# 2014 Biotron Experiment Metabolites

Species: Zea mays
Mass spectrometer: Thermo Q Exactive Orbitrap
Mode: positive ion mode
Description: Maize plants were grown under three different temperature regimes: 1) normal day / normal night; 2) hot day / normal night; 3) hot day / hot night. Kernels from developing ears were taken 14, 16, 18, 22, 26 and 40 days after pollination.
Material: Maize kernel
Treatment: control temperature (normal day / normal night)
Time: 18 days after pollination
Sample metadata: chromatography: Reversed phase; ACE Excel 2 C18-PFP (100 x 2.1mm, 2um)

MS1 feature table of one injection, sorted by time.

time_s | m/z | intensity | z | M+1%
737 | 276.194 | 2.0e5 | 1 | 18
737 | 90.507 | 1.2e5 | - | -
737 | 254.212 | 1.2e5 | - | -
737 | 209.154 | 9.5e4 | - | -
738 | 216.097 | 1.3e5 | - | -
739 | 337.236 | 1.4e5 | 1 | 23
741 | 89.507 | 4.5e5 | - | -
741 | 73.533 | 9.0e4 | - | -
742 | 70.013 | 1.2e5 | - | -
742 | 285.204 | 8.7e4 | - | -
742 | 336.251 | 2.4e5 | 1 | 24
742 | 90.507 | 1.1e5 | - | -
742 | 89.507 | 4.1e5 | - | -
743 | 316.285 | 3.3e5 | 1 | 23
743 | 73.533 | 8.3e4 | - | -
744 | 353.269 | 1.0e5 | 1 | 20
745 | 110.522 | 5.0e5 | - | -
745 | 89.507 | 4.4e5 | - | -
745 | 102.062 | 1.4e5 | - | -
745 | 206.097 | 1.4e5 | - | -
745 | 113.036 | 1.2e5 | - | -
746 | 337.274 | 3.0e5 | 1 | 19
746 | 597.304 | 1.5e5 | 1 | 38
746 | 619.288 | 1.5e5 | 1 | 34
746 | 318.129 | 1.0e5 | 2 | 33
746 | 102.046 | 1.6e5 | - | -
746 | 413.290 | 9.2e4 | 1 | 30
748 | 158.965 | 1.1e5 | - | -
748 | 113.036 | 9.3e4 | - | -
749 | 171.138 | 1.4e5 | - | -
749 | 415.212 | 9.3e4 | 1 | 29
749 | 89.507 | 3.8e5 | - | -
749 | 437.194 | 3.7e5 | 1 | 30
749 | 189.607 | 2.4e5 | 2 | 19
750 | 129.128 | 1.1e6 | 1 | 7
750 | 111.117 | 3.3e5 | 1 | 10
750 | 170.154 | 9.7e4 | - | -
750 | 269.211 | 1.9e5 | 1 | 14
750 | 199.170 | 1.8e5 | - | -
750 | 90.507 | 1.1e5 | - | -
751 | 110.522 | 4.4e5 | - | -
751 | 89.507 | 4.1e5 | - | -
752 | 288.290 | 8.0e4 | - | -
752 | 177.055 | 4.2e5 | 1 | 12
752 | 223.097 | 3.4e5 | 1 | 16
752 | 94.546 | 1.7e5 | - | -
752 | 83.081 | 1.0e5 | - | -
752 | 149.024 | 1.0e5 | - | -
753 | 336.251 | 3.2e5 | 1 | 21
753 | 314.269 | 9.1e4 | - | -
753 | 354.286 | 1.1e6 | 1 | 19
753 | 359.241 | 5.5e5 | 1 | 18
753 | 111.541 | 4.1e5 | - | -
753 | 163.133 | 1.1e5 | - | -
753 | 297.243 | 9.5e4 | 1 | 34
753 | 90.507 | 9.4e4 | - | -
754 | 89.507 | 3.6e5 | - | -
754 | 113.036 | 8.5e4 | - | -
754 | 103.076 | 8.2e4 | - | -
755 | 353.269 | 1.0e5 | - | -
755 | 191.144 | 9.5e4 | - | -
755 | 244.264 | 2.1e5 | - | -
755 | 83.081 | 8.7e4 | - | -
757 | 89.507 | 3.6e5 | - | -
757 | 288.253 | 3.2e5 | 1 | 17
757 | 310.236 | 1.3e5 | 1 | 19
757 | 329.232 | 8.3e4 | - | -
758 | 110.522 | 4.2e5 | - | -
759 | 421.317 | 8.1e4 | 1 | 29
759 | 398.242 | 2.4e5 | 1 | 20
759 | 393.287 | 1.4e5 | 1 | 23
759 | 304.285 | 1.4e5 | 1 | 23
759 | 376.259 | 1.0e5 | 1 | 27
760 | 110.522 | 4.1e5 | - | -
760 | 362.327 | 1.1e5 | - | -
761 | 113.036 | 9.6e4 | - | -
761 | 90.507 | 8.8e4 | - | -
761 | 181.118 | 1.5e5 | 2 | 23
761 | 476.278 | 1.2e5 | 1 | 25
762 | 110.522 | 4.2e5 | - | -
762 | 193.123 | 1.3e5 | - | -
762 | 111.117 | 8.5e5 | 1 | 9
762 | 217.180 | 3.7e5 | 1 | 11
762 | 522.283 | 1.7e5 | 1 | 29
762 | 371.327 | 9.5e4 | - | -
763 | 199.170 | 1.3e6 | 1 | 12
763 | 189.607 | 2.2e5 | 2 | 25
763 | 102.046 | 1.2e5 | - | -
763 | 83.041 | 9.4e4 | - | -
763 | 110.522 | 3.8e5 | - | -
763 | 102.055 | 9.9e4 | - | -
764 | 103.038 | 8.5e4 | - | -
764 | 179.107 | 2.9e5 | - | -
765 | 334.235 | 5.3e5 | 1 | 21
765 | 310.259 | 1.1e5 | - | -
765 | 90.507 | 9.5e4 | - | -
765 | 298.274 | 3.1e5 | 1 | 19
765 | 312.254 | 2.0e5 | 1 | 17
765 | 214.253 | 8.5e4 | - | -
766 | 90.507 | 9.1e4 | - | -
767 | 94.546 | 1.5e5 | - | -
767 | 467.317 | 8.7e4 | - | -
767 | 89.507 | 3.0e5 | - | -
767 | 223.170 | 1.3e5 | 1 | 19
767 | 320.256 | 8.1e4 | - | -
768 | 83.081 | 9.9e4 | - | -
769 | 110.522 | 3.8e5 | - | -
769 | 89.507 | 3.3e5 | - | -
769 | 94.546 | 1.5e5 | - | -
769 | 311.126 | 9.1e4 | - | -
769 | 102.008 | 9.8e4 | - | -
770 | 355.284 | 6.6e5 | 1 | 26
770 | 696.418 | 2.1e5 | 1 | 33
770 | 230.248 | 1.9e5 | 1 | 18
770 | 263.237 | 1.5e5 | 1 | 24
770 | 90.507 | 9.9e4 | - | -
770 | 102.062 | 8.4e4 | - | -
770 | 554.273 | 8.2e4 | - | -
770 | 701.374 | 4.1e5 | 1 | 36
770 | 359.172 | 3.1e5 | 2 | 41
770 | 337.274 | 1.8e5 | 1 | 20
770 | 499.327 | 1.1e5 | 1 | 40
770 | 278.640 | 8.1e4 | - | -
771 | 518.325 | 4.7e5 | 1 | 30
771 | 198.185 | 1.9e5 | - | -
771 | 120.045 | 8.3e4 | - | -
771 | 474.269 | 8.0e5 | - | -
771 | 236.222 | 6.8e5 | 1 | 14
771 | 458.254 | 3.1e5 | 1 | 30
771 | 244.227 | 2.4e5 | 1 | 11
771 | 102.055 | 1.3e5 | - | -
771 | 269.113 | 8.3e4 | - | -
772 | 219.196 | 1.2e6 | 1 | 13
772 | 255.583 | 1.8e5 | 2 | 35
772 | 113.036 | 1.3e5 | - | -
772 | 260.121 | 1.2e5 | - | -
772 | 228.612 | 8.3e4 | - | -
772 | 268.110 | 1.3e6 | 2 | 31
772 | 119.086 | 1.2e6 | 1 | 9
772 | 281.138 | 9.1e5 | 1 | 16
772 | 241.178 | 8.6e5 | 1 | 13
772 | 135.081 | 5.9e5 | 1 | 10
772 | 299.149 | 4.8e5 | - | -
772 | 846.444 | 3.7e5 | 1 | 43
772 | 867.374 | 3.2e5 | 1 | 49
772 | 446.255 | 3.0e5 | 1 | 30
772 | 434.186 | 2.5e5 | 2 | 54
772 | 256.601 | 1.9e5 | 2 | 40
772 | 531.275 | 1.3e5 | 1 | 36
772 | 505.182 | 9.5e4 | 1 | 39
772 | 476.264 | 9.1e4 | - | -
772 | 247.597 | 1.4e6 | 2 | 33
772 | 515.275 | 5.6e5 | 1 | 28
772 | 165.076 | 2.4e5 | - | -
772 | 397.202 | 1.7e5 | 1 | 26
772 | 276.096 | 1.6e5 | - | -
772 | 522.282 | 1.0e5 | 1 | 37
773 | 851.400 | 1.4e6 | 1 | 55
773 | 475.272 | 1.5e5 | - | -
773 | 499.165 | 1.3e5 | - | -
773 | 502.280 | 1.2e5 | 1 | 31
773 | 277.096 | 8.4e4 | 2 | 58
773 | 248.600 | 8.4e4 | - | -
773 | 208.099 | 2.4e5 | 2 | 20
773 | 186.186 | 1.1e5 | - | -
773 | 82.023 | 1.1e5 | - | -
774 | 281.248 | 2.5e5 | 1 | 17
774 | 111.541 | 4.4e5 | - | -
774 | 299.259 | 3.0e5 | 1 | 19
774 | 219.138 | 1.5e5 | 2 | 29
774 | 83.053 | 1.4e5 | - | -
774 | 269.211 | 1.1e5 | - | -
776 | 110.522 | 3.5e5 | - | -
776 | 312.254 | 1.4e5 | - | -
776 | 455.166 | 1.0e5 | 1 | 37
776 | 334.235 | 2.8e5 | 1 | 20
776 | 271.146 | 8.7e4 | - | -
776 | 90.507 | 8.3e4 | - | -
777 | 318.300 | 3.7e5 | 1 | 23
777 | 314.269 | 1.5e5 | - | -
777 | 336.251 | 1.2e5 | - | -
778 | 83.081 | 1.2e5 | - | -
778 | 94.546 | 1.5e5 | - | -
779 | 554.274 | 8.8e4 | - | -
779 | 83.053 | 8.9e4 | - | -
780 | 478.293 | 1.0e6 | 1 | 26
780 | 500.275 | 1.2e5 | 1 | 25
780 | 258.624 | 8.7e4 | - | -
781 | 494.324 | 1.1e5 | 1 | 29
781 | 359.172 | 2.3e5 | 2 | 46
781 | 355.284 | 5.6e5 | 1 | 27
781 | 701.373 | 3.7e5 | 1 | 39
781 | 696.418 | 2.7e5 | 1 | 35
781 | 263.237 | 1.8e5 | 1 | 21
781 | 83.081 | 1.1e5 | - | -
782 | 110.522 | 3.2e5 | - | -
782 | 102.061 | 8.4e4 | - | -
782 | 337.274 | 2.5e5 | 1 | 22
782 | 231.159 | 8.0e4 | - | -
783 | 509.288 | 1.1e5 | - | -
